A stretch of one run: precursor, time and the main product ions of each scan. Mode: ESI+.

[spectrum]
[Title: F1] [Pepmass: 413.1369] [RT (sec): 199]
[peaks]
mz:142.939 ab:100
mz:160.944 ab:23
mz:410.744 ab:12
mz:272.204 ab:12
mz:164.973 ab:10
mz:195.044 ab:10
mz:254.201 ab:10
mz:94.977 ab:10
mz:192.027 ab:10
mz:203.059 ab:9
mz:271.193 ab:9
mz:311.099 ab:9
mz:199.028 ab:8
mz:284.279 ab:8
mz:227.118 ab:7
mz:143.943 ab:7
mz:144.935 ab:7
mz:411.298 ab:7

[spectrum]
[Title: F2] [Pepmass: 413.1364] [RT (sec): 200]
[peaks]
mz:142.938 ab:100
mz:143.934 ab:13
mz:411.223 ab:10
mz:134.023 ab:9
mz:237.084 ab:8
mz:176.892 ab:8
mz:213.157 ab:8
mz:144.934 ab:7
mz:201.164 ab:7
mz:183.963 ab:6
mz:234.977 ab:6
mz:161.128 ab:6
mz:274.152 ab:6
mz:276.183 ab:5
mz:309.089 ab:5
mz:361.155 ab:5
mz:254.189 ab:5
mz:273.229 ab:4

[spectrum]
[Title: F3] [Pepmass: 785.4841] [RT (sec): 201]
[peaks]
mz:785.485 ab:100
mz:704.435 ab:9
mz:400.211 ab:8
mz:783.426 ab:7
mz:742.062 ab:7
mz:93.069 ab:5
mz:665.214 ab:5
mz:394.828 ab:5
mz:502.151 ab:5
mz:382.854 ab:4
mz:337.309 ab:4
mz:546.981 ab:4
mz:715.908 ab:4
mz:390.168 ab:4
mz:585.109 ab:4
mz:104.048 ab:4
mz:303.139 ab:4
mz:324.887 ab:4

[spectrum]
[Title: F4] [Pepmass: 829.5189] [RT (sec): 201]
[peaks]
mz:829.512 ab:100
mz:670.046 ab:12
mz:159.091 ab:11
mz:568.061 ab:9
mz:498.092 ab:8
mz:500.498 ab:8
mz:215.144 ab:8
mz:741.049 ab:7
mz:427.291 ab:7
mz:452.884 ab:7
mz:343.207 ab:7
mz:767.121 ab:6
mz:478.184 ab:6
mz:342.949 ab:6
mz:430.874 ab:6
mz:735.142 ab:6
mz:86.090 ab:5
mz:689.494 ab:5

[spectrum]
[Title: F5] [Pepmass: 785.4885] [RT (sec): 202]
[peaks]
mz:785.491 ab:100
mz:671.337 ab:11
mz:448.280 ab:10
mz:291.151 ab:9
mz:722.181 ab:8
mz:783.442 ab:8
mz:591.136 ab:7
mz:749.334 ab:7
mz:773.215 ab:7
mz:173.095 ab:7
mz:224.956 ab:7
mz:503.257 ab:7
mz:717.399 ab:6
mz:504.092 ab:6
mz:478.881 ab:6
mz:667.009 ab:6
mz:518.143 ab:6
mz:640.323 ab:6

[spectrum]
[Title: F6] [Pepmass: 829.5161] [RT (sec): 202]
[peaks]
mz:829.508 ab:100
mz:814.896 ab:13
mz:187.148 ab:12
mz:418.886 ab:9
mz:762.665 ab:9
mz:788.809 ab:9
mz:427.289 ab:9
mz:788.623 ab:9
mz:326.949 ab:8
mz:582.796 ab:8
mz:507.191 ab:8
mz:590.342 ab:8
mz:654.927 ab:7
mz:811.912 ab:7
mz:696.698 ab:7
mz:644.046 ab:7
mz:215.141 ab:6
mz:255.145 ab:6

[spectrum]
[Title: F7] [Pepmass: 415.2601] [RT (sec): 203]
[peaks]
mz:142.939 ab:100
mz:144.938 ab:12
mz:160.960 ab:12
mz:381.215 ab:12
mz:188.094 ab:11
mz:134.995 ab:10
mz:253.158 ab:10
mz:178.890 ab:9
mz:327.102 ab:9
mz:294.196 ab:9
mz:162.943 ab:8
mz:345.080 ab:8
mz:398.280 ab:7
mz:413.135 ab:7
mz:357.212 ab:6
mz:294.852 ab:5
mz:354.743 ab:5

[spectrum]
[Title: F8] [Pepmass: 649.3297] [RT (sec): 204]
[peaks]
mz:219.134 ab:100
mz:156.105 ab:31
mz:649.331 ab:28
mz:173.125 ab:19
mz:220.138 ab:15
mz:426.158 ab:11
mz:511.977 ab:10
mz:320.914 ab:10
mz:476.792 ab:10
mz:142.934 ab:10
mz:154.072 ab:10
mz:427.144 ab:10
mz:338.804 ab:9
mz:613.279 ab:9
mz:647.378 ab:8
mz:299.118 ab:8
mz:309.131 ab:8
mz:542.767 ab:8

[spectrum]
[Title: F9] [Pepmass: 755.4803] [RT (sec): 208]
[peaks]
mz:755.477 ab:100
mz:730.427 ab:5
mz:423.039 ab:4
mz:80.953 ab:4
mz:263.101 ab:3
mz:410.854 ab:3
mz:587.768 ab:3
mz:593.027 ab:3
mz:624.215 ab:3
mz:517.239 ab:3
mz:664.299 ab:3
mz:679.435 ab:2
mz:249.124 ab:2
mz:221.144 ab:2
mz:592.931 ab:2
mz:606.193 ab:2
mz:538.659 ab:2
mz:485.764 ab:2

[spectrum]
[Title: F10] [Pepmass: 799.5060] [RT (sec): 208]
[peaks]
mz:799.500 ab:100
mz:742.197 ab:5
mz:84.045 ab:4
mz:693.964 ab:4
mz:688.684 ab:4
mz:693.091 ab:4
mz:445.187 ab:4
mz:663.081 ab:4
mz:164.912 ab:4
mz:262.902 ab:3
mz:547.308 ab:3
mz:618.807 ab:3
mz:340.807 ab:3
mz:797.471 ab:3
mz:680.978 ab:3
mz:331.113 ab:3
mz:712.701 ab:3
mz:797.195 ab:3

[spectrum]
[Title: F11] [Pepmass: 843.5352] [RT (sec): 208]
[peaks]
mz:843.532 ab:100
mz:298.826 ab:5
mz:423.906 ab:5
mz:129.098 ab:5
mz:389.817 ab:5
mz:372.977 ab:4
mz:653.154 ab:4
mz:743.242 ab:4
mz:415.085 ab:4
mz:697.677 ab:4
mz:796.967 ab:4
mz:121.101 ab:4
mz:470.892 ab:4
mz:819.458 ab:4
mz:823.018 ab:4
mz:159.094 ab:4
mz:537.119 ab:4
mz:677.810 ab:4

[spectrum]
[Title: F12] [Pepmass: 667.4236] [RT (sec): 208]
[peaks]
mz:667.423 ab:100
mz:665.303 ab:16
mz:514.620 ab:12
mz:550.018 ab:12
mz:325.126 ab:11
mz:333.111 ab:11
mz:489.303 ab:11
mz:529.226 ab:10
mz:614.237 ab:10
mz:606.905 ab:10
mz:292.869 ab:9
mz:368.711 ab:9
mz:446.327 ab:9
mz:589.611 ab:9
mz:122.931 ab:9
mz:315.122 ab:9
mz:335.115 ab:9
mz:462.719 ab:9

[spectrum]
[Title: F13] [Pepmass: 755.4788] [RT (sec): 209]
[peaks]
mz:755.476 ab:100
mz:753.451 ab:7
mz:415.831 ab:3
mz:700.211 ab:3
mz:80.948 ab:3
mz:244.899 ab:3
mz:693.147 ab:3
mz:736.950 ab:3
mz:528.228 ab:3
mz:303.078 ab:3
mz:622.997 ab:3
mz:370.860 ab:3
mz:516.266 ab:3
mz:564.883 ab:3
mz:691.325 ab:3
mz:752.302 ab:3
mz:418.943 ab:2
mz:546.277 ab:2

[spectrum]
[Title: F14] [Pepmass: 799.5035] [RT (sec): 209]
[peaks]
mz:799.498 ab:100
mz:231.098 ab:6
mz:362.807 ab:5
mz:440.861 ab:4
mz:575.206 ab:4
mz:314.154 ab:4
mz:486.799 ab:4
mz:428.811 ab:4
mz:706.083 ab:4
mz:669.398 ab:4
mz:124.079 ab:4
mz:644.075 ab:4
mz:703.983 ab:4
mz:177.025 ab:4
mz:249.104 ab:4
mz:286.230 ab:4
mz:384.027 ab:4
mz:489.008 ab:4

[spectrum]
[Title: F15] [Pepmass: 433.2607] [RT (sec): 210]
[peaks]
mz:433.258 ab:100
mz:133.085 ab:18
mz:414.310 ab:16
mz:103.078 ab:12
mz:116.085 ab:7
mz:173.099 ab:7
mz:242.161 ab:5
mz:430.250 ab:5
mz:147.105 ab:5
mz:191.124 ab:5
mz:160.123 ab:4
mz:177.090 ab:4
mz:257.118 ab:4
mz:105.091 ab:4
mz:339.170 ab:4
mz:415.299 ab:4
mz:154.109 ab:3
mz:177.111 ab:3

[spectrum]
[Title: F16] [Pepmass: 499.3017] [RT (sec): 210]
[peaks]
mz:499.296 ab:100
mz:89.060 ab:9
mz:373.114 ab:8
mz:120.085 ab:8
mz:133.979 ab:7
mz:336.133 ab:7
mz:335.294 ab:7
mz:222.904 ab:7
mz:464.293 ab:7
mz:147.076 ab:6
mz:475.240 ab:6
mz:333.991 ab:5
mz:326.971 ab:5
mz:456.728 ab:5
mz:164.923 ab:5
mz:354.886 ab:5
mz:453.456 ab:5
mz:324.161 ab:5

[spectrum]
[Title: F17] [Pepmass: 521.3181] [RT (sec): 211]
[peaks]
mz:521.313 ab:100
mz:347.267 ab:30
mz:329.244 ab:25
mz:315.192 ab:14
mz:99.126 ab:12
mz:290.138 ab:11
mz:484.885 ab:10
mz:180.104 ab:10
mz:162.103 ab:9
mz:518.309 ab:9
mz:519.248 ab:9
mz:457.260 ab:8
mz:473.005 ab:8
mz:348.203 ab:8
mz:415.752 ab:8
mz:148.005 ab:7
mz:348.913 ab:7
mz:484.275 ab:7

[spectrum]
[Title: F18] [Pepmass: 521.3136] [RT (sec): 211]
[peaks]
mz:521.308 ab:100
mz:347.256 ab:43
mz:345.240 ab:17
mz:202.122 ab:13
mz:519.321 ab:12
mz:184.121 ab:10
mz:460.950 ab:10
mz:306.250 ab:10
mz:419.986 ab:10
mz:424.486 ab:10
mz:322.376 ab:9
mz:231.141 ab:9
mz:235.970 ab:8
mz:348.257 ab:8
mz:283.096 ab:8
mz:80.945 ab:8
mz:81.029 ab:7
mz:401.894 ab:7

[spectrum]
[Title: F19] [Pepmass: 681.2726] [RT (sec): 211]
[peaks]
mz:429.168 ab:100
mz:431.169 ab:23
mz:299.138 ab:21
mz:430.168 ab:18
mz:678.831 ab:17
mz:141.145 ab:15
mz:411.146 ab:13
mz:300.138 ab:13
mz:611.401 ab:12
mz:134.998 ab:12
mz:132.980 ab:11
mz:187.080 ab:11
mz:426.031 ab:11
mz:385.914 ab:11
mz:531.233 ab:11
mz:549.290 ab:11
mz:195.098 ab:10
mz:211.119 ab:10

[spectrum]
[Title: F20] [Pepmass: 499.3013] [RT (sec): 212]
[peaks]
mz:499.294 ab:100
mz:191.132 ab:28
mz:464.279 ab:16
mz:101.097 ab:15
mz:317.056 ab:13
mz:177.160 ab:12
mz:265.979 ab:11
mz:388.955 ab:11
mz:496.803 ab:11
mz:214.040 ab:11
mz:124.043 ab:10
mz:115.964 ab:9
mz:177.096 ab:9
mz:199.148 ab:9
mz:269.108 ab:9
mz:413.276 ab:8
mz:132.983 ab:8
mz:291.263 ab:7

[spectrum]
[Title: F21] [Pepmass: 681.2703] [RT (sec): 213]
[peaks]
mz:299.139 ab:100
mz:429.158 ab:65
mz:681.275 ab:31
mz:513.969 ab:29
mz:631.257 ab:29
mz:566.995 ab:26
mz:629.387 ab:26
mz:384.163 ab:26
mz:152.071 ab:25
mz:385.132 ab:25
mz:375.139 ab:24
mz:678.206 ab:24
mz:430.191 ab:24
mz:186.008 ab:23
mz:507.279 ab:23
mz:510.309 ab:23
mz:540.013 ab:23
mz:679.373 ab:23

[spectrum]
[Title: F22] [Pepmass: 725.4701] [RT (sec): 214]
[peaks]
mz:725.465 ab:100
mz:680.044 ab:10
mz:662.841 ab:8
mz:286.875 ab:8
mz:217.027 ab:7
mz:656.247 ab:7
mz:370.909 ab:6
mz:624.999 ab:6
mz:665.104 ab:6
mz:239.091 ab:6
mz:472.126 ab:6
mz:494.944 ab:6
mz:508.808 ab:6
mz:642.187 ab:6
mz:722.290 ab:6
mz:663.969 ab:6
mz:687.082 ab:6
mz:426.860 ab:5

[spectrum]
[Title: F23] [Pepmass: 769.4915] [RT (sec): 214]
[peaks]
mz:769.491 ab:100
mz:570.936 ab:12
mz:510.092 ab:10
mz:385.104 ab:9
mz:641.169 ab:9
mz:478.714 ab:9
mz:135.002 ab:9
mz:460.940 ab:9
mz:683.244 ab:8
mz:260.079 ab:8
mz:683.789 ab:8
mz:767.478 ab:8
mz:480.758 ab:8
mz:534.811 ab:8
mz:642.985 ab:8
mz:192.111 ab:7
mz:482.763 ab:7
mz:504.137 ab:6

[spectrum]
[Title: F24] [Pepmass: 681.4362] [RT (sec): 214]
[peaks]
mz:681.436 ab:100
mz:299.142 ab:20
mz:300.142 ab:7
mz:232.998 ab:6
mz:306.931 ab:6
mz:529.210 ab:6
mz:396.070 ab:5
mz:629.012 ab:5
mz:649.224 ab:5
mz:274.863 ab:5
mz:239.197 ab:5
mz:295.104 ab:5
mz:679.386 ab:5
mz:679.301 ab:5
mz:260.123 ab:5
mz:266.920 ab:4
mz:678.067 ab:4
mz:258.063 ab:4

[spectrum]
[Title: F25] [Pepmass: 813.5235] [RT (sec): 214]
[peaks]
mz:813.526 ab:100
mz:731.703 ab:9
mz:612.104 ab:8
mz:752.136 ab:8
mz:628.166 ab:7
mz:457.265 ab:7
mz:118.967 ab:7
mz:191.112 ab:6
mz:556.589 ab:6
mz:135.004 ab:6
mz:424.360 ab:6
mz:428.195 ab:6
mz:510.747 ab:6
mz:525.308 ab:6
mz:584.935 ab:6
mz:654.813 ab:6
mz:687.001 ab:6
mz:654.892 ab:6

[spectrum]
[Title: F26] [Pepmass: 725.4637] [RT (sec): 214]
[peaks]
mz:725.467 ab:100
mz:378.844 ab:5
mz:392.232 ab:5
mz:340.129 ab:5
mz:568.955 ab:5
mz:668.340 ab:4
mz:718.033 ab:4
mz:637.827 ab:4
mz:723.258 ab:4
mz:651.381 ab:4
mz:428.775 ab:4
mz:135.008 ab:3
mz:584.840 ab:3
mz:590.997 ab:3
mz:639.400 ab:3
mz:664.877 ab:3
mz:612.751 ab:3
mz:663.118 ab:3

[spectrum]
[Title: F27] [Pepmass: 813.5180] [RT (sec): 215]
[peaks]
mz:813.516 ab:100
mz:651.101 ab:4
mz:739.404 ab:4
mz:371.150 ab:3
mz:379.156 ab:3
mz:675.331 ab:3
mz:666.157 ab:3
mz:588.039 ab:3
mz:692.739 ab:3
mz:301.129 ab:3
mz:524.964 ab:3
mz:670.532 ab:3
mz:262.159 ab:3
mz:655.133 ab:3
mz:453.064 ab:3
mz:517.998 ab:3
mz:585.000 ab:3
mz:753.821 ab:3

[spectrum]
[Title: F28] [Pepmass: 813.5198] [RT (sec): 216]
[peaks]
mz:813.516 ab:100
mz:516.612 ab:5
mz:664.498 ab:5
mz:474.926 ab:5
mz:802.525 ab:5
mz:790.826 ab:4
mz:284.928 ab:4
mz:685.192 ab:4
mz:747.905 ab:4
mz:144.123 ab:4
mz:583.273 ab:4
mz:226.079 ab:3
mz:767.988 ab:3
mz:770.919 ab:3
mz:665.695 ab:3
mz:676.775 ab:3
mz:704.811 ab:3
mz:740.310 ab:3

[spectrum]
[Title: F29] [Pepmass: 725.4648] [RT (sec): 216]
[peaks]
mz:725.462 ab:100
mz:503.875 ab:4
mz:428.753 ab:4
mz:606.176 ab:4
mz:162.080 ab:4
mz:618.634 ab:4
mz:140.064 ab:4
mz:553.305 ab:4
mz:487.020 ab:4
mz:507.764 ab:3
mz:649.432 ab:3
mz:723.442 ab:3
mz:557.321 ab:3
mz:568.985 ab:3
mz:385.075 ab:3
mz:494.810 ab:3
mz:569.038 ab:3
mz:608.640 ab:3

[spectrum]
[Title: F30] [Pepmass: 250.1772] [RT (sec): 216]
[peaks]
mz:250.179 ab:100
mz:144.982 ab:8

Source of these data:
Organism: Homo sapiens
Mass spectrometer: maXis
Title: DrugMetabolism
